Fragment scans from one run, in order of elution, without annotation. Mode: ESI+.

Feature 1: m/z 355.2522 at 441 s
      质荷比      相对强度
-------------------
   79.054        30
   81.070        58
   91.055        51
   93.070        74
   95.085        34
   98.975        32
  105.070       100
  107.085        54
  109.101        44
  118.086        73
  119.085        85
  121.102        68
  123.081        45
  131.084        51
  143.085        30
  145.102        40
  149.132        39
  159.116        42
  163.039        32
  171.115        36
  194.020        32
  209.043        46

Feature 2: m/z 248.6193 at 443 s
      质荷比      相对强度
-------------------
   55.054        30
   56.965       100
   67.055        18
   69.070        25
   79.054        29
   81.070        26
   91.054        71
   93.070        37
   95.085        25
  105.070        70
  107.085        20
  110.997        19
  117.070        31
  119.086        47
  129.070        26
  131.086        19
  138.991        21
  143.084        19
  145.102        25
  152.022        18
  157.101        20
  165.009        18

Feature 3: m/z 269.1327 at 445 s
      质荷比      相对强度
-------------------
   56.965        99
   67.054        28
   81.070        49
   91.054        54
   93.070        69
   95.085        53
   98.975        73
  105.070       100
  107.086        38
  109.101        26
  119.086        59
  131.085        46
  133.101        42
  134.996        62
  138.991        28
  143.085        28
  145.101        25
  152.023        35
  153.007        82
  157.100        32
  159.115        36
  165.006        34

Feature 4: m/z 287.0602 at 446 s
      质荷比      相对强度
-------------------
   56.965        33
   79.054        21
   81.070        19
   91.054        41
   93.070        33
   95.085        20
   98.975        39
  105.070        43
  107.085        38
  117.033        17
  117.070        17
  119.085        31
  121.101        17
  131.085        24
  134.996        20
  135.044        37
  143.085        18
  145.102        24
  153.008        25
  153.018       100
  163.041        22
  165.007        17

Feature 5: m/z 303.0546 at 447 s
      质荷比      相对强度
-------------------
   56.965        32
   67.054        37
   79.054        36
   81.070        62
   91.054        70
   93.070        89
   95.049        44
   95.086        86
   98.975        50
  105.070       100
  107.086        67
  109.101        42
  117.070        35
  119.086        69
  121.101        46
  131.086        51
  133.101        45
  143.085        34
  145.101        59
  153.018        50
  159.117        35
  229.050        35

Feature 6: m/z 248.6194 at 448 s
      质荷比      相对强度
-------------------
   55.054        21
   56.965        91
   67.054        35
   79.054        39
   81.070        33
   91.054        64
   93.070        44
   95.085        42
  105.070       100
  107.085        44
  115.054        22
  117.070        39
  119.086        37
  120.089        21
  128.063        20
  131.086        38
  133.102        29
  134.013        24
  143.086        21
  145.101        39
  152.023        26
  157.101        22

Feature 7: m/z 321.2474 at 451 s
      质荷比      相对强度
-------------------
   55.055        48
   67.055        53
   79.054        38
   81.070        85
   83.049        34
   91.054        47
   93.070        94
   95.086       100
  105.070        90
  107.085        85
  109.101        47
  119.086        62
  121.101        61
  131.086        47
  133.101        58
  143.085        34
  145.101        47
  147.117        36
  157.101        34
  159.117        38
  161.132        33
  194.021        41

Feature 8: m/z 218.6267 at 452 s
      质荷比      相对强度
-------------------
   55.054        24
   56.965        87
   67.055        11
   71.951        10
   79.054        32
   81.070        81
   91.054        46
   93.070        23
   95.086        23
   98.976        57
  105.070        38
  115.054        12
  116.986        19
  117.069        14
  119.085        24
  128.063        13
  129.071        12
  131.086        14
  134.997        54
  138.992        10
  152.023        11
  153.007       100

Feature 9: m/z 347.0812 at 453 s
      质荷比      相对强度
-------------------
   81.069        15
   93.070        15
  105.070        23
  119.086        21
  131.085        14
  145.102        16
  151.039        25
  153.018        49
  233.044        13
  244.036        14
  247.025        13
  259.061        13
  261.039        51
  289.035        69
  303.049        20
  304.057        13
  315.050        42
  317.029       100
  318.032        21
  331.044        18
  332.053        74
  333.054        16

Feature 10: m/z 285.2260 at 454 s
      质荷比      相对强度
-------------------
   55.055        63
   56.965        91
   67.054        54
   69.070        68
   79.055        45
   81.070        58
   84.959        42
   91.054        82
   93.069        72
   98.976        38
  105.070       100
  107.085        45
  119.086        70
  121.102        41
  129.070        39
  133.102        43
  138.991        96
  145.099        50
  153.007        51
  157.088        39
  157.102        39
  184.114        39

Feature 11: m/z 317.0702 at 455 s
      质荷比      相对强度
-------------------
  110.036         9
  137.023        16
  153.019        10
  193.013         4
  200.047         8
  204.042         4
  217.050         3
  228.042        24
  229.049        16
  245.044        13
  246.050         4
  256.037         4
  257.045        10
  273.039         7
  274.047        39
  275.051         7
  285.039         9
  301.034        74
  302.042       100
  303.045        21
  304.048         3

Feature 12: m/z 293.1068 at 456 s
      质荷比      相对强度
-------------------
  110.036         4
  138.031         6
  149.023         3
  166.026         8
  194.021       100
  195.024        14
  209.044        14

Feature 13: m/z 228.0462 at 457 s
      质荷比      相对强度
-------------------
   55.055        17
   55.934        32
   56.965       100
   67.054        38
   68.997        16
   79.054        20
   81.071        15
   91.054        34
   93.070        15
  105.070        28
  108.959        15
  117.069        13
  131.085        16
  137.024        26
  138.990        17
  143.049        15
  146.012        21
  155.018        39
  161.015        27
  162.007        27
  171.045        29
  175.014        13

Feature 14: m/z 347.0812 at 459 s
      质荷比      相对强度
-------------------
   95.086         4
  105.070         5
  131.086         4
  153.019         4
  205.050         4
  233.044         8
  261.039        28
  262.043         4
  269.045         7
  286.047         8
  289.034        54
  290.038         9
  297.039         5
  303.050         3
  314.042         6
  315.049         4
  317.029       100
  318.033        19
  319.035         3
  331.044        17
  332.052        21
  333.056         4

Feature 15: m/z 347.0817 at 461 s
      质荷比      相对强度
-------------------
  137.024         6
  203.034         7
  258.052        10
  261.039         6
  269.044        29
  270.048         5
  285.039        10
  286.047        25
  287.051         4
  289.034       100
  290.037        17
  297.039        19
  298.042         4
  302.042         6
  303.049         6
  313.033         7
  314.042        24
  315.048        10
  317.029        28
  318.033         5
  331.045        55
  332.049        18

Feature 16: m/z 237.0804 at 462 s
      质荷比      相对强度
-------------------
   55.054        24
   56.965        56
   91.054       100
   93.070        24
   95.049        24
  105.070        37
  107.050        23
  119.085        22
  123.044        45
  131.049        28
  133.028        54
  137.059        33
  147.044        58
  148.052        34
  151.039        44
  162.007        26
  165.055        27
  175.039        23
  179.032        28
  191.033        33
  193.049        32
  207.029        49

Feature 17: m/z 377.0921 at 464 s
      质荷比      相对强度
-------------------
   81.070        11
   93.071        11
  105.070        19
  109.101        12
  119.085        15
  121.102        13
  131.085        15
  133.101        21
  145.103        13
  157.101        16
  285.041        11
  301.037        18
  319.045        61
  320.053        10
  329.030        25
  332.018        30
  345.059        10
  346.034        13
  347.039       100
  348.047        15
  361.056        29
  362.063        18

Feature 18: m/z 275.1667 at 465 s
      质荷比      相对强度
-------------------
   55.055        21
   56.965        42
   79.054        25
   81.070        27
   91.054        43
   93.069        38
   95.086        35
   98.975        30
  105.070        62
  107.086        25
  119.086        41
  129.071        15
  131.086        21
  133.029        30
  133.100        18
  134.997        16
  138.992        15
  145.102        33
  153.006        16
  178.027        30
  193.049        22
  194.021       100

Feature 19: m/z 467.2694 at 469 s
      质荷比      相对强度
-------------------
   81.070        38
   93.070        38
   95.085        58
   97.028        22
  105.070        29
  107.086        46
  109.101        73
  111.044        58
  119.086        37
  121.101        82
  133.101       100
  135.117        31
  145.102        29
  147.117        34
  159.117        38
  161.132        33
  173.133        22
  199.148        34
  201.164        53
  259.169        79
  287.201        87
  299.201        82

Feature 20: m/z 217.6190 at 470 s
      质荷比      相对强度
-------------------
   56.965       100
   67.054        18
   68.997        12
   74.930        13
   79.054        18
   91.054        62
  105.071        31
  110.996        15
  115.055        18
  116.061        14
  117.070        16
  119.085        33
  128.062        13
  129.069        15
  131.085        12
  138.990        11
  141.071        16
  143.086        15
  152.023        17
  152.062        14
  153.069        14
  181.065        14

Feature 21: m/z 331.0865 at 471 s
      质荷比      相对强度
-------------------
   81.070        37
   91.054        55
   93.070        66
   95.086        59
  105.070       100
  107.085        71
  117.070        36
  119.086        86
  121.101        45
  131.086        82
  133.101        73
  143.086        77
  145.101        92
  147.117        38
  155.086        51
  157.101        71
  159.118        52
  167.085        40
  169.101        53
  171.117        48
  209.132        34
  211.148        34

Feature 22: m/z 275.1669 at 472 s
      质荷比      相对强度
-------------------
   67.018         4
   68.997         4
   69.034         4
   91.054        22
   95.049         5
   97.028         3
  107.050         4
  119.049        29
  123.045         4
  147.044        19
  148.048         3
  153.018       100
  154.022        10
  194.022         5

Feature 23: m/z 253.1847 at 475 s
      质荷比      相对强度
-------------------
   56.965        88
   67.054        25
   69.070        40
   71.049        23
   79.054        37
   81.070        32
   85.065       100
   91.055        61
   93.070        57
   95.086        28
   97.991        32
  105.070        83
  107.086        34
  117.070        31
  119.086        53
  121.065        28
  121.102        27
  129.070        27
  131.086        26
  133.100        27
  152.024        30
  167.086        23

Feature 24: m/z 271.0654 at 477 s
      质荷比      相对强度
-------------------
   55.055        18
   56.965        31
   79.054        11
   81.070        23
   91.055        31
   93.070        16
   95.086        14
   98.975        13
  105.070        32
  107.086        21
  119.050        30
  119.086        20
  121.102        16
  131.086        11
  133.102        12
  134.997        15
  145.102        12
  147.044        24
  152.023        14
  153.008        15
  153.018       100
  165.007        12

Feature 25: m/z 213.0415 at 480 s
      质荷比      相对强度
-------------------
   55.054        24
   56.965       100
   67.054        13
   79.054        13
   84.959        13
   91.055        52
   93.070        17
   95.086        15
  105.070        30
  119.085        12
  120.980        13
  121.029        15
  128.062        18
  129.071        11
  133.101        11
  138.992        30
  139.054        13
  142.078        11
  144.935        17
  155.085        11
  156.026        12
  184.051        15

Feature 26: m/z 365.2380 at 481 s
      质荷比      相对强度
-------------------
   81.070        50
   91.054        35
   93.070        60
   95.085        75
  105.070       100
  107.086        65
  111.044        31
  119.085        98
  121.102        62
  131.086        59
  133.101        67
  143.086        31
  145.102        71
  147.117        41
  157.101        41
  159.117        59
  161.133        45
  169.102        30
  171.117        35
  183.118        31
  187.148        51
  301.069        31

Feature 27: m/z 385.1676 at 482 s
      质荷比      相对强度
-------------------
   81.071        42
   93.071        50
   95.086        50
  105.070        67
  107.086       100
  109.101        40
  111.045        27
  119.086        74
  121.066        28
  121.102        39
  131.085        53
  133.101        56
  143.087        29
  145.101        59
  147.117        48
  157.102        40
  159.118        33
  161.133        48
  171.118        47
  173.097        41
  173.133        31
  199.149        28

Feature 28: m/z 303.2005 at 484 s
      质荷比      相对强度
-------------------
   55.054        28
   67.054        81
   79.054        44
   81.070        49
   83.049        33
   91.054        69
   93.070        52
   95.085        74
  105.070        83
  107.086        33
  111.044        81
  117.070        30
  119.086        64
  131.086        39
  133.101        24
  143.085        23
  145.101        35
  229.050        20
  258.052        83
  285.039        84
  286.046       100
  287.050        20

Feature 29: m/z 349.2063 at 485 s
      质荷比      相对强度
-------------------
   67.054        67
   79.054        33
   81.070        49
   83.049        24
   91.054        49
   93.070        61
   95.086       100
  105.070        78
  107.086        36
  111.044        80
  117.070        19
  119.086        68
  121.101        21
  131.086        36
  133.101        31
  143.086        29
  145.101        43
  157.101        36
  159.117        35
  169.101        25
  171.117        25
  187.148        32

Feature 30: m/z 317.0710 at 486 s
      质荷比      相对强度
-------------------
   81.070        10
   91.054        13
   92.025        14
   93.034        11
   93.070        11
  105.070        15
  119.086        16
  121.028        10
  131.085        10
  153.018       100
  217.049        20
  218.057        12
  228.041        26
  229.050        40
  245.046        27
  246.052        24
  257.045        19
  273.040        24
  274.047        40
  285.040        25
  302.042        63
  303.046        11

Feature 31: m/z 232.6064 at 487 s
      质荷比      相对强度
-------------------
   56.965        54
   65.039         7
   91.054         7
  105.033         7
  105.070         5
  121.029        45
  147.021         7
  161.018        24
  162.008        11
  162.025         9
  165.994         5
  166.010         8
  167.018        14
  168.057         5
  170.023        21
  175.015       100
  184.004         8
  184.021        11
  184.052         8
  190.019         7
  202.015         9
  212.046         6

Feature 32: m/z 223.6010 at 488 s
      质荷比      相对强度
-------------------
   55.054        23
   56.966        35
   63.929        22
   79.053        21
   81.069        19
   91.055        42
   93.070        30
   95.084        19
  105.068        18
  115.055        25
  119.087        31
  121.029       100
  133.100        19
  138.992        27
  145.066        30
  159.019        24
  159.030        24
  161.060        35
  167.028        43
  173.060        29
  182.031        38
  201.054        29

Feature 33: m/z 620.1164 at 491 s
      质荷比      相对强度
-------------------
  286.047        17
  301.071       100
  302.075        21
  357.028         5
  375.040        26
  376.043         4
  393.050        39
  394.053         7

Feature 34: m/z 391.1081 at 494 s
      质荷比      相对强度
-------------------
  121.102         7
  149.023         9
  273.041        13
  281.046         6
  287.055        13
  298.046        10
  301.034        20
  315.050        29
  316.057       100
  317.061        18
  331.082        74
  332.084        17
  333.060        22
  343.045        11
  347.009         7
  361.055        35
  362.060         6
  365.020        13
  375.071         9
  376.011        12
  376.079         9
  380.039         9

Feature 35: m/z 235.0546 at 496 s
      质荷比      相对强度
-------------------
   55.054        29
   55.935        25
   56.965       100
   67.054        42
   79.054        31
   81.070        33
   91.054        64
   93.069        32
   95.086        22
  105.070        59
  107.085        29
  109.102        17
  119.085        32
  121.065        15
  121.102        16
  131.086        32
  133.101        28
  142.078        19
  155.019        22
  169.016        29
  175.025        19
  183.013        18

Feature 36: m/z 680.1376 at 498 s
      质荷比      相对强度
-------------------
  301.071        15
  316.058         8
  331.081       100
  332.085        19
  333.088         3
  353.064         9
  361.092        26
  362.097         8
  393.048         4
  405.050        10
  423.060        18
  453.071         4

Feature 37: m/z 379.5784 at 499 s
      质荷比      相对强度
-------------------
   55.055        40
   69.071        35
   81.069        41
   91.054        29
   93.070        62
   95.086        46
  105.070        47
  107.085        53
  109.102        31
  119.085        44
  121.102        81
  123.081        34
  131.086        44
  133.102        49
  143.085        41
  145.101        47
  147.117        37
  157.102        40
  159.117        32
  316.056       100
  317.059        32
  331.081        56

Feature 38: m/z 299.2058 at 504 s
      质荷比      相对强度
-------------------
   56.965         3
   91.054         5
   93.070         3
   94.042         3
  105.070         5
  119.086         3
  121.028        18
  137.023         6
  153.019         3
  184.052         7
  188.047         4
  212.048         7
  213.055        11
  229.049        15
  241.050         5
  257.044         7
  258.052        49
  259.055         3
  285.039       100
  286.047        94
  287.050         8

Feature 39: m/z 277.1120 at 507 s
      质荷比      相对强度
-------------------
   79.054        21
   91.054        51
   94.041        29
  105.034        35
  105.070        19
  119.049        26
  122.036        20
  133.029        22
  137.060        26
  147.044        51
  150.031        44
  165.055        50
  175.039        52
  178.026       100
  192.042        54
  193.049        54
  201.055        38
  206.021        51
  219.065        54
  220.036        20
  221.044        19
  247.060        28

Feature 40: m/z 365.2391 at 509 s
      质荷比      相对强度
-------------------
   79.054        27
   81.070        75
   91.054        55
   93.070        74
   95.085        79
   98.976        32
  105.070       100
  107.086        94
  109.101        49
  119.086        92
  121.101        62
  131.086        44
  133.101        84
  143.086        36
  145.101        74
  147.117        43
  157.101        34
  159.117        44
  171.117        32
  173.134        30
  185.132        31
  187.148        30

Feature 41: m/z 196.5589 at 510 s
      质荷比      相对强度
-------------------
   53.039        28
   55.055        26
   56.965       100
   65.039        23
   76.928        26
   77.039        20
   79.055        33
   81.070        21
   91.054        87
   93.033        23
   97.008        52
  105.071        42
  107.050        43
  107.084        19
  110.996        23
  115.054        23
  119.086        20
  121.029        43
  130.010        23
  135.046        21
  149.024        20
  152.024        27

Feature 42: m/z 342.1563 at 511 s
      质荷比      相对强度
-------------------
   79.055        34
   81.070        67
   93.070        55
   95.085        52
   98.976       100
  105.070        76
  107.086        61
  110.975        41
  119.087        65
  131.085        54
  134.997        53
  145.017        42
  145.102        56
  146.997        40
  153.007        90
  159.116        51
  163.028        36
  165.008        51
  177.007        37
  179.022        44
  181.039        79
  229.048        35

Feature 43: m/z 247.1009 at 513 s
      质荷比      相对强度
-------------------
   53.039         3
   56.965         5
   67.054         4
   69.070        16
   77.039         6
   89.039         6
   95.049         4
  105.034        17
  123.044       100
  124.048        10
  133.029        56
  134.032         5
  135.044         6
  151.039        10
  179.034        56
  180.037         6

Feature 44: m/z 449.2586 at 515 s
      质荷比      相对强度
-------------------
   81.070        51
   83.049        51
   95.086        73
  105.070        63
  107.086        86
  109.101        98
  119.085        65
  121.101       100
  131.086        46
  133.101        95
  143.085        41
  145.101        87
  147.117        68
  157.101        50
  159.116        68
  161.132        42
  171.117        42
  183.117        41
  197.133        41
  203.106        80
  259.169        52
  299.200        49

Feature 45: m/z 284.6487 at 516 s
      质荷比      相对强度
-------------------
   55.055        40
   56.965        43
   71.061        49
   81.070        36
   91.054        53
   93.070        37
   95.085        31
   96.056        41
  102.012        85
  105.070        52
  107.086        52
  109.102        22
  119.086        42
  130.044       100
  131.085        32
  133.101        31
  138.077        41
  143.086        23
  145.102        25
  157.101        22
  159.116        26
  172.065        93

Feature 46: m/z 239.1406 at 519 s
      质荷比      相对强度
-------------------
   55.055        32
   56.965       100
   67.055        24
   71.952        14
   79.055        21
   81.070        30
   91.054        66
   93.069        36
   95.085        25
  105.070        49
  107.085        29
  119.085        25
  121.101        19
  128.062        21
  129.069        15
  131.086        18
  133.101        13
  135.117        18
  141.070        17
  143.084        16
  145.101        28
  152.023        18

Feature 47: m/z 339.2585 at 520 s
      质荷比      相对强度
-------------------
   55.055        36
   73.028        27
   81.070        48
   91.054        27
   93.070        41
   95.086        37
   98.975        78
  105.070        63
  107.086        40
  109.101        26
  110.976        38
  119.085        57
  133.101        39
  134.997        38
  145.101        42
  146.996        27
  153.007        29
  159.117        39
  165.007        29
  175.029        37
  181.038        45
  193.038       100

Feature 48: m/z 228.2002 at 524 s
      质荷比      相对强度
-------------------
   53.039         6
   55.054       100
   56.058         6
   56.965        34
   57.070        10
   67.054        86
   68.058         5
   69.070        20
   79.054        24
   81.070        51
   91.054        18
   93.070        16
   95.085        47
   96.089         4
  105.070        13
  107.086         6
  109.101         9
  117.070         5
  119.085         8
  129.070         4
  131.085         4
  138.992         7

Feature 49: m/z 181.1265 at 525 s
      质荷比      相对强度
-------------------
   53.039        22
   55.018         8
   55.055        27
   56.942        10
   56.965        32
   59.049        10
   67.055        12
   69.070        12
   77.038        10
   79.054        33
   81.070        10
   91.054       100
   92.058        10
   93.069        23
   95.049        12
  105.045         9
  105.070        43
  107.086        22
  108.959        41
  115.054        19
  119.086        10
  126.968        16

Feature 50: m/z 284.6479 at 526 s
      质荷比      相对强度
-------------------
   55.055        44
   56.965        54
   67.054        33
   69.070        26
   79.055        33
   81.070        57
   91.054        53
   93.069        75
   95.086        49
  105.070       100
  107.086        53
  109.101        22
  119.085        65
  121.101        37
  131.085        47
  133.100        41
  143.084        31
  145.101        35
  147.118        22
  157.102        24
  159.117        30
  193.037        34

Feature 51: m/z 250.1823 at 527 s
      质荷比      相对强度
-------------------
   55.055        30
   56.965       100
   67.055        24
   69.070        12
   79.054        29
   81.070        36
   91.054        49
   93.070        36
   95.086        23
  105.070        42
  107.086        23
  117.070        12
  119.086        32
  121.101        18
  129.070        12
  131.085        15
  133.102        20
  143.086        12
  145.101        16
  159.117        12
  179.022        11
  233.070        14

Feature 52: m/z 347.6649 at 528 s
      质荷比      相对强度
-------------------
   79.054        31
   81.070        56
   93.070        64
   95.085        63
   98.975        58
  105.070        74
  107.086        56
  109.101        37
  110.976        29
  119.085        57
  121.101        40
  123.081        50
  131.085        39
  133.101        52
  134.996        32
  145.101        48
  147.117        30
  153.007        32
  159.116        32
  165.006        31
  175.028        37
  193.038       100

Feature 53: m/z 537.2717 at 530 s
      质荷比      相对强度
-------------------
   71.049        10
   81.070        13
   83.049        13
   93.069         9
   95.085         5
  107.086         7
  109.101         6
  118.085         5
  121.966         6
  135.117        17
  153.127        34
  167.031         9
  193.120        24
  267.083         9
  337.161        53
  338.164         9
  365.120         5
  367.136        29
  368.141         7
  437.214        23
  438.218         7
  537.265       100

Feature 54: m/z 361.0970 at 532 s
      质荷比      相对强度
-------------------
   67.054        50
   81.070        50
   91.054        41
   93.070        60
   95.086        62
  105.071        74
  107.086        67
  119.085       100
  121.103        36
  131.085        42
  133.101        69
  143.085        46
  145.102        30
  147.117        35
  157.102        52
  159.117        51
  171.118        46
  183.117        36
  272.070        44
  287.054        34
  300.061        31
  303.048        31

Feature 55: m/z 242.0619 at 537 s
      质荷比      相对强度
-------------------
   55.054        39
   56.965       100
   57.070        19
   60.044        17
   67.054        26
   79.055        28
   81.070        43
   84.960        23
   91.054        54
   93.070        28
   95.086        28
  105.070        47
  107.085        22
  110.996        16
  117.071        17
  119.086        33
  131.086        28
  138.991        32
  143.085        21
  145.101        28
  163.028        17
  181.039        64

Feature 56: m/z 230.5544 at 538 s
      质荷比      相对强度
-------------------
   55.055        28
   56.965       100
   67.054        31
   69.070        13
   79.055        12
   81.070        23
   91.054        91
   93.070        28
  105.070        34
  110.997        15
  117.069        20
  119.013        28
  119.086        20
  128.062        13
  129.069        17
  131.084        12
  134.034        13
  145.101        24
  165.019        17
  175.015        15
  177.056        21
  201.129        13

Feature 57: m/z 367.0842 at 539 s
      质荷比      相对强度
-------------------
   55.054        15
   81.070        20
   93.070        28
   95.086        25
   98.976        16
  105.070        32
  107.085        36
  109.101        18
  119.086        44
  121.065        29
  121.101        26
  131.086        15
  133.101        28
  143.086        13
  145.102        22
  147.117        14
  159.117        19
  161.131        14
  176.046        20
  191.034        16
  193.039        26
  207.029       100

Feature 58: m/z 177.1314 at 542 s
      质荷比      相对强度
-------------------
   51.023         4
   53.039        34
   55.018         5
   65.038         4
   77.039        12
   78.046         5
   81.034         4
   91.054        58
   92.058         4
   93.070        13
   95.049        14
  103.054        10
  105.045        15
  115.055         4
  121.065       100
  122.068        10

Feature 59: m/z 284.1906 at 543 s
      质荷比      相对强度
-------------------
   55.055         8
   56.965        14
   67.054         7
   79.054         6
   81.070         8
   91.054        12
   93.070         9
   95.085        16
  105.070        13
  107.086         7
  119.086        10
  133.101         9
  143.085         5
  145.101         5
  153.018         9
  157.102         6
  175.028         7
  193.039        18
  195.054        13
  242.057       100
  243.061        15
  270.052        22

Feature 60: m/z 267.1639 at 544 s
      质荷比      相对强度
-------------------
   55.054         7
   56.965        16
   57.070         5
   59.049        19
   79.054         4
   81.070         7
   91.054         6
   93.070         6
   95.086        10
  105.070         7
  107.085         4
  119.086         5
  161.017         6
  175.016         9
  189.013        40
  191.008         5
  196.000        15
  198.018        18
  203.011       100
  205.006         5
  207.006         6
  212.016        19

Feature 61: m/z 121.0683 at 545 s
      质荷比      相对强度
-------------------
   51.023        35
   53.038        45
   55.934        98
   56.965        95
   58.065        17
   59.070        13
   59.930        17
   60.045        37
   62.929       100
   62.991        22
   63.022        17
   63.928        21
   64.927        49
   77.042        13
   80.050        16
   90.947        18
   91.056        25
   95.048        13
   97.007        13
   98.950        47
  108.958        75
  117.957        26

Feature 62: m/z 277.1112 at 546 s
      质荷比      相对强度
-------------------
   69.070        12
   82.041         6
   92.026         3
  109.029        10
  110.036        17
  120.021         8
  121.028         4
  138.031        16
  149.023         5
  166.026        19
  194.022       100
  195.024        21
  209.044        15

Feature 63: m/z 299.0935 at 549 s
      质荷比      相对强度
-------------------
   67.054        35
   79.054        41
   81.033        41
   81.070        50
   91.054        74
   93.070        60
   95.049        35
   95.086        45
  105.070        74
  107.085        33
  117.070        41
  119.085        48
  129.070        48
  131.049        45
  131.085        52
  143.086        34
  145.102        43
  147.080        59
  159.117        31
  258.052        73
  285.039        99
  286.047       100

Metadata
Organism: Psiadia dentata
Sample: material: leaves; method: MS/MS collision energy 40 eV, positive mode
Study: LC-MS/MS analysis of Psiadia dentata from Reunion Island
